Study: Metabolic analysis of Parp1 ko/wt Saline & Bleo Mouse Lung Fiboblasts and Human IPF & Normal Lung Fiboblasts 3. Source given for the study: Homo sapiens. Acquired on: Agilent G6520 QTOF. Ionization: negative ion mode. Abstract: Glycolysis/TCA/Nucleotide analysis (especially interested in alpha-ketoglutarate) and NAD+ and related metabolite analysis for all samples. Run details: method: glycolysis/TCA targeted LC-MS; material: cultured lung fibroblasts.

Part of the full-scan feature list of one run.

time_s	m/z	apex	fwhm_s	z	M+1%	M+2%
151	390.829	9.0e2	9	-	-	-
151	577.343	7.9e2	10	-	-	-
152	248.972	3.4e3	11	-	-	-
152	357.930	1.6e3	21	-	-	-
152	840.003	1.3e3	21	-	-	-
152	793.166	1.2e3	8	-	-	-
152	366.250	1.1e3	5	-	-	-
152	592.486	8.1e2	5	-	-	-
152	794.253	8.0e2	9	-	-	-
152	709.939	7.9e2	27	-	-	-
153	693.970	2.2e3	18	-	-	-
153	150.933	2.1e3	16	-	-	-
153	1046.007	1.7e3	36	-	-	-
153	152.930	1.6e3	14	-	-	-
153	884.005	1.5e3	20	-	-	-
153	116.971	1.5e3	46	-	-	-
153	603.958	1.5e3	27	-	-	-
153	795.168	1.2e3	10	-	-	-
153	794.168	1.1e3	9	-	-	-
153	176.990	1.1e3	27	-	-	-
153	113.020	9.0e2	14	-	-	-
153	424.790	8.0e2	5	-	-	-
154	728.995	3.5e3	18	1	15	-
154	605.997	2.3e3	148	-	-	-
154	593.977	1.3e3	18	-	-	-
154	388.829	9.0e2	9	-	-	-
155	1033.986	3.4e3	88	1	26	-
155	741.507	3.4e3	11	-	-	-
155	295.073	2.8e3	7	-	-	-
155	856.980	2.7e3	19	-	-	-
155	151.049	2.5e3	9	-	-	-
155	332.057	2.4e3	13	-	-	-
155	796.021	2.0e3	27	-	-	-
155	528.288	1.9e3	7	-	-	-
155	1007.997	1.8e3	33	-	-	-
155	999.016	1.7e3	25	-	-	-
155	205.035	1.6e3	8	-	-	-
155	828.989	1.3e3	30	-	-	-
155	129.022	9.8e2	9	-	-	-
155	858.976	9.3e2	19	-	-	-
155	1015.986	8.4e2	13	-	-	-
156	531.301	3.1e3	9	-	-	-
156	755.983	3.0e3	21	1	20	-
156	437.283	3.0e3	9	-	-	-
156	264.158	1.3e3	9	-	-	-
156	461.286	1.2e3	9	-	-	-
156	473.223	9.9e2	8	-	-	-
156	994.028	8.9e2	63	-	-	-
157	124.048	3.6e3	6	-	-	-
157	864.573	3.3e3	9	1	47	-
157	335.128	1.8e3	11	-	-	-
157	233.155	1.7e3	5	-	-	-
157	264.160	1.6e3	9	-	-	-
157	438.292	1.5e3	4	-	-	-
157	443.249	1.2e3	4	-	-	-
157	211.130	1.1e3	8	-	-	-
157	626.347	1.1e3	7	-	-	-
157	383.220	1.0e3	9	-	-	-
157	105.035	1.0e3	7	-	-	-
157	540.349	1.0e3	7	-	-	-
157	1005.009	9.4e2	19	-	-	-
157	1036.066	7.9e2	61	-	-	-
158	845.615	2.8e3	7	-	-	-
158	610.541	2.8e3	8	1	44	-
158	810.516	2.6e3	6	1	50	-
158	866.589	2.2e3	6	1	52	-
158	579.347	2.1e3	5	-	-	-
158	730.543	1.9e3	6	-	-	-
158	581.363	1.9e3	6	-	-	-
158	135.046	1.9e3	11	-	-	-
158	526.312	1.8e3	7	1	34	-
158	838.551	1.7e3	12	1	63	-
158	150.002	1.0e3	7	-	-	-
158	836.530	9.9e2	5	-	-	-
158	731.557	9.5e2	4	-	-	-
158	606.356	9.1e2	10	-	-	-
158	257.079	7.5e2	11	-	-	-
159	846.620	3.3e3	16	1	59	47
159	812.527	2.3e3	17	-	-	-
159	540.358	1.4e3	6	-	-	-
159	829.596	1.1e3	14	-	-	-
159	830.598	9.5e2	18	-	-	-
159	508.338	9.2e2	13	-	-	-
159	992.663	8.6e2	4	-	-	-
160	356.102	2.6e3	12	-	-	-
160	892.612	7.8e2	10	-	-	-
160	624.556	7.7e2	18	-	-	-
161	365.137	2.2e3	13	1	33	-
161	1176.234	2.0e3	32	-	-	-
161	296.080	1.7e3	12	-	-	-
161	808.593	1.6e3	4	1	55	-
163	329.247	1.4e3	18	-	-	-
163	823.596	1.1e3	10	-	-	-
165	719.499	2.2e3	6	-	-	-
165	810.541	1.9e3	5	-	-	-
165	845.632	1.8e3	6	-	-	-
167	708.494	3.1e3	16	-	-	-
167	696.492	1.9e3	16	-	-	-
167	807.582	1.5e3	12	-	-	-
167	331.264	1.1e3	11	-	-	-
167	785.528	8.9e2	15	-	-	-
167	1177.240	8.4e2	44	-	-	-
168	694.480	3.6e3	13	1	48	-
168	755.562	2.5e3	34	-	-	-
168	822.593	2.2e3	11	-	-	-
168	1012.628	1.8e3	9	1	65	45
168	1103.731	1.2e3	10	1	82	92
168	1036.635	9.5e2	10	1	93	102
168	1079.732	9.5e2	10	1	58	-
168	990.601	9.3e2	16	-	-	-
168	711.494	8.6e2	7	-	-	-
169	395.149	2.9e3	13	1	32	-
169	811.551	1.1e3	11	-	-	-
169	271.096	1.1e3	9	-	-	-
169	679.524	1.1e3	15	-	-	-
169	1040.662	1.0e3	5	-	-	-
170	966.580	1.3e3	15	1	76	39
171	806.579	2.8e3	14	-	-	-
171	710.483	2.1e3	10	1	46	-
171	756.570	1.9e3	40	-	-	-
171	325.084	1.3e3	15	-	-	-
171	261.065	9.9e2	9	-	-	-
171	697.497	9.2e2	17	-	-	-
171	1055.730	8.7e2	8	-	-	-
172	808.559	2.5e3	10	1	46	-
172	704.581	2.0e3	12	-	-	-
172	660.461	9.4e2	6	-	-	-
172	757.558	8.7e2	7	-	-	-
172	744.791	8.4e2	17	-	-	-
172	347.008	8.3e2	21	-	-	-
174	731.545	1.3e3	15	-	-	-
174	660.473	7.8e2	6	-	-	-
175	241.216	1.2e3	27	-	-	-
175	676.518	1.1e3	6	-	-	-
175	646.476	7.9e2	15	-	-	-
175	174.992	7.5e2	16	-	-	-
176	680.571	2.2e3	14	-	-	-
176	425.159	1.7e3	12	-	-	-
176	256.060	1.0e3	20	-	-	-
177	229.077	3.1e3	12	-	-	-
177	112.023	1.6e3	23	-	-	-
177	578.338	7.8e2	29	-	-	-
178	905.623	9.4e2	14	1	55	-
179	355.093	1.2e3	13	-	-	-
179	183.065	1.0e3	14	-	-	-
181	254.095	9.8e2	26	-	-	-
181	556.325	8.3e2	7	-	-	-
182	808.546	2.2e3	6	-	-	-
182	707.489	1.7e3	17	-	-	-
182	731.531	1.6e3	16	-	-	-
182	564.401	9.6e2	15	-	-	-
182	267.092	8.6e2	20	-	-	-
183	305.018	8.6e2	10	-	-	-
184	758.546	1.2e3	8	-	-	-
184	835.542	8.9e2	17	-	-	-
184	298.999	8.1e2	10	-	-	-
184	150.932	7.8e2	8	-	-	-
184	874.581	7.7e2	9	-	-	-
184	834.542	7.5e2	5	-	-	-
185	730.553	3.4e3	35	-	-	-
185	848.568	2.1e3	12	1	81	-
185	853.506	9.6e2	14	1	64	-
185	347.009	8.0e2	23	-	-	-
186	303.075	1.6e3	12	-	-	-
186	855.516	8.7e2	14	-	-	-
187	697.481	2.2e3	15	-	-	-
187	805.529	2.0e3	6	-	-	-
187	850.583	1.2e3	14	-	-	-
187	110.024	1.1e3	19	-	-	-
187	583.379	9.1e2	27	-	-	-
188	135.047	1.4e3	28	-	-	-
188	492.345	1.0e3	12	-	-	-
189	813.480	1.1e3	16	-	-	-
189	683.474	9.9e2	11	-	-	-
189	489.278	9.7e2	14	-	-	-
189	492.339	8.6e2	7	-	-	-
189	174.991	7.9e2	26	-	-	-
190	807.522	3.3e3	22	-	-	-
190	671.465	3.1e3	14	-	-	-
190	645.452	1.7e3	16	-	-	-
190	809.533	1.5e3	29	-	-	-
190	851.587	8.4e2	16	-	-	-
190	129.090	8.1e2	66	-	-	-
191	280.042	2.5e3	28	-	-	-
191	849.558	1.4e3	7	-	-	-
191	657.453	1.3e3	13	1	40	-
191	285.098	1.3e3	14	-	-	-
191	172.957	7.5e2	28	-	-	-
192	647.465	3.0e3	18	1	43	-
192	377.083	1.5e3	30	-	-	-
192	163.060	1.4e3	33	-	-	-
192	285.101	1.2e3	10	-	-	-
192	176.988	9.2e2	18	-	-	-
193	223.081	1.5e3	45	-	-	-
193	508.350	7.6e2	16	-	-	-
194	200.056	1.4e3	38	-	-	-
194	704.541	1.3e3	15	-	-	-
194	631.441	1.1e3	18	-	-	-
195	633.457	3.1e3	17	-	-	-
195	528.307	2.5e3	15	1	28	-
195	473.282	1.3e3	14	-	-	-
195	241.217	1.1e3	19	-	-	-
195	603.959	8.2e2	27	-	-	-
195	631.450	7.7e2	15	-	-	-
196	616.460	3.3e3	18	1	51	-
196	526.291	3.3e3	13	1	31	-
196	216.036	2.2e3	31	-	-	-
196	151.059	2.2e3	66	-	-	-
196	298.999	8.4e2	7	-	-	-
196	183.003	8.1e2	12	-	-	-
197	161.045	1.2e3	24	-	-	-
197	586.460	1.0e3	18	-	-	-
197	630.477	8.7e2	21	-	-	-
199	849.577	9.5e2	5	-	-	-
199	786.532	8.1e2	17	-	-	-
200	632.487	2.4e3	17	-	-	-
200	634.464	1.6e3	23	-	-	-
200	493.333	9.5e2	14	-	-	-
200	460.280	9.0e2	11	-	-	-
200	110.026	9.0e2	19	-	-	-
200	785.531	8.6e2	16	-	-	-
201	781.527	1.9e3	18	-	-	-
201	826.568	1.8e3	39	-	-	-
201	644.008	1.2e3	11	1	57	80
201	680.570	8.9e2	8	-	-	-
202	321.207	1.3e3	16	-	-	-
202	572.461	1.1e3	15	1	49	-
202	731.526	8.3e2	5	-	-	-
203	476.276	2.9e3	14	-	-	-
203	477.299	2.5e3	13	-	-	-
203	709.374	1.4e3	12	1	38	-
203	337.209	1.0e3	14	-	-	-
204	789.554	1.5e3	14	-	-	-
204	245.061	9.1e2	9	-	-	-
204	874.695	8.6e2	14	-	-	-
204	218.029	7.7e2	12	-	-	-
205	783.519	2.4e3	22	1	53	47
205	755.552	1.0e3	6	-	-	-
205	827.575	9.5e2	39	-	-	-
206	450.265	1.3e3	20	-	-	-
206	474.359	1.2e3	10	-	-	-
208	787.545	9.8e2	20	-	-	-
209	693.975	1.0e3	8	-	-	-
210	763.530	3.1e3	18	-	-	-
210	757.505	1.9e3	24	-	-	-
210	279.231	1.9e3	19	-	-	-
210	307.193	1.5e3	14	-	-	-
210	845.662	1.1e3	10	-	-	-
210	756.561	9.2e2	11	-	-	-
210	829.585	8.3e2	23	-	-	-
211	731.488	2.8e3	14	1	45	-
211	715.498	2.4e3	12	-	-	-
211	888.619	9.0e2	16	-	-	-
211	323.189	7.8e2	6	-	-	-
211	831.602	7.7e2	11	1	65	-
212	1062.017	1.4e3	117	-	-	-
212	472.346	8.8e2	9	-	-	-
212	474.355	8.3e2	5	-	-	-
212	994.026	7.6e2	26	-	-	-
212	150.932	7.5e2	42	-	-	-
213	741.491	2.3e3	16	-	-	-
213	309.175	1.8e3	11	-	-	-
213	446.327	8.9e2	11	-	-	-
213	857.630	8.4e2	23	-	-	-
213	482.307	8.0e2	14	-	-	-
214	349.203	8.5e2	13	-	-	-
215	779.551	3.4e3	5	1	47	-
215	696.474	2.2e3	10	-	-	-
215	705.472	1.8e3	17	1	49	-
215	353.202	1.4e3	9	-	-	-
215	999.025	7.5e2	8	-	-	-
216	845.640	9.3e2	24	-	-	-
216	757.984	8.6e2	8	-	-	-
217	253.217	1.5e3	51	-	-	-
217	395.388	1.4e3	15	-	-	-
217	305.019	1.2e3	39	-	-	-
218	279.162	3.3e3	15	-	-	-
218	665.439	1.0e3	17	1	46	-
219	183.009	1.6e3	24	-	-	-
219	299.003	1.0e3	12	-	-	-
220	381.371	1.8e3	18	-	-	-
220	393.373	1.7e3	15	-	-	-
220	382.374	7.6e2	7	-	-	-
221	391.354	1.4e3	8	-	-	-
222	353.341	2.6e3	14	-	-	-
222	193.063	1.4e3	18	-	-	-
222	391.360	1.4e3	10	-	-	-
222	389.337	9.4e2	14	-	-	-
222	176.988	8.6e2	73	-	-	-
223	174.991	8.0e2	13	-	-	-
224	390.265	3.5e3	13	-	-	-
224	278.054	1.5e3	31	-	-	-
224	760.527	1.1e3	13	-	-	-
224	303.216	1.1e3	6	-	-	-
224	842.526	7.7e2	6	-	-	-
225	153.056	1.1e3	17	-	-	-
225	422.231	9.5e2	17	-	-	-
225	176.044	9.4e2	44	-	-	-
225	351.324	9.2e2	13	-	-	-
225	229.087	8.3e2	13	-	-	-
225	354.344	8.2e2	9	-	-	-
226	387.324	1.5e3	12	-	-	-
226	389.255	1.3e3	12	-	-	-
226	780.578	9.9e2	47	-	-	-
226	208.068	7.5e2	14	-	-	-
226	256.060	7.5e2	13	-	-	-
226	610.540	7.5e2	24	-	-	-
227	434.236	1.9e3	15	-	-	-
227	389.259	1.3e3	11	-	-	-
227	391.266	1.0e3	8	-	-	-
227	432.224	9.8e2	7	-	-	-
227	688.497	8.5e2	31	-	-	-
227	646.610	8.3e2	46	-	-	-
227	298.997	7.9e2	7	-	-	-
227	223.017	7.8e2	6	-	-	-
228	325.309	1.9e3	20	-	-	-
229	361.308	2.9e3	16	-	-	-
230	171.056	2.6e3	34	-	-	-
230	218.034	1.3e3	5	-	-	-
230	572.479	1.1e3	32	-	-	-
230	341.106	9.9e2	12	-	-	-
230	410.236	9.4e2	16	-	-	-
230	704.600	9.3e2	14	-	-	-
230	582.372	9.0e2	8	-	-	-
230	685.590	8.3e2	15	-	-	-
230	680.584	8.3e2	24	1	60	-
230	866.509	7.9e2	16	-	-	-
230	479.220	7.5e2	13	-	-	-
231	275.168	3.0e3	12	1	22	-
231	193.061	1.4e3	27	-	-	-
231	754.569	7.9e2	35	-	-	-
231	597.527	7.7e2	26	-	-	-
232	358.281	2.6e3	12	-	-	-
232	285.100	1.9e3	38	-	-	-
232	386.238	1.6e3	19	-	-	-
232	171.137	1.6e3	123	-	-	-
232	385.307	1.2e3	15	-	-	-
232	392.236	8.3e2	13	-	-	-
233	796.013	1.0e3	11	-	-	-
233	135.047	8.4e2	18	-	-	-
233	370.275	8.4e2	14	-	-	-
233	720.325	8.2e2	9	-	-	-
233	383.308	7.6e2	9	-	-	-
234	143.107	1.2e3	23	-	-	-
234	305.015	1.2e3	8	-	-	-
234	335.059	8.9e2	11	-	-	-
234	299.001	8.0e2	35	-	-	-
234	235.179	7.9e2	32	-	-	-
235	176.046	1.1e3	11	-	-	-
235	208.071	9.9e2	48	-	-	-
235	378.090	8.7e2	19	-	-	-
235	323.292	8.5e2	7	-	-	-
235	171.098	7.9e2	9	-	-	-
236	362.236	3.5e3	18	-	-	-
236	312.298	2.8e3	20	-	-	-
236	85.029	1.3e3	37	-	-	-
236	281.032	1.1e3	7	-	-	-
236	381.365	7.5e2	10	-	-	-
237	129.091	9.9e2	21	-	-	-
237	183.006	8.0e2	15	-	-	-
238	356.266	3.0e3	16	-	-	-
238	275.051	9.4e2	24	-	-	-
239	71.014	1.6e3	57	-	-	-
240	368.253	1.5e3	15	-	-	-
240	407.256	1.3e3	20	-	-	-
240	223.020	9.1e2	31	-	-	-
240	265.149	9.0e2	17	-	-	-
241	511.325	2.2e3	18	1	33	-
241	101.024	1.6e3	53	-	-	-
242	369.249	1.3e3	14	-	-	-
242	330.414	9.6e2	7	-	-	-
243	721.325	3.1e3	32	1	46	-
243	508.299	2.6e3	17	-	-	-
244	367.234	3.6e3	21	-	-	-
244	343.247	1.6e3	14	-	-	-
244	360.219	1.0e3	21	-	-	-
245	181.070	2.0e3	45	-	-	-
245	209.075	9.3e2	11	-	-	-
245	737.529	8.6e2	21	-	-	-
246	319.241	3.0e3	10	1	28	-
246	342.242	2.8e3	14	-	-	-
246	510.314	1.4e3	19	-	-	-
246	149.045	8.6e2	42	-	-	-
246	212.085	8.6e2	7	-	-	-
246	215.164	8.3e2	34	-	-	-
247	364.213	3.0e3	20	-	-	-
247	485.307	2.7e3	20	-	-	-
247	216.035	2.6e3	71	-	-	-
247	366.225	1.8e3	17	-	-	-
247	349.271	9.9e2	15	-	-	-
247	884.005	9.1e2	36	-	-	-
247	409.265	8.5e2	25	-	-	-
248	325.197	1.9e3	20	-	-	-
249	143.034	1.4e3	61	-	-	-
249	999.011	1.1e3	47	-	-	-
250	319.236	3.4e3	10	1	25	-
250	743.508	2.1e3	20	-	-	-
250	472.189	1.2e3	8	-	-	-
250	595.395	1.1e3	26	-	-	-
250	844.558	8.9e2	8	-	-	-
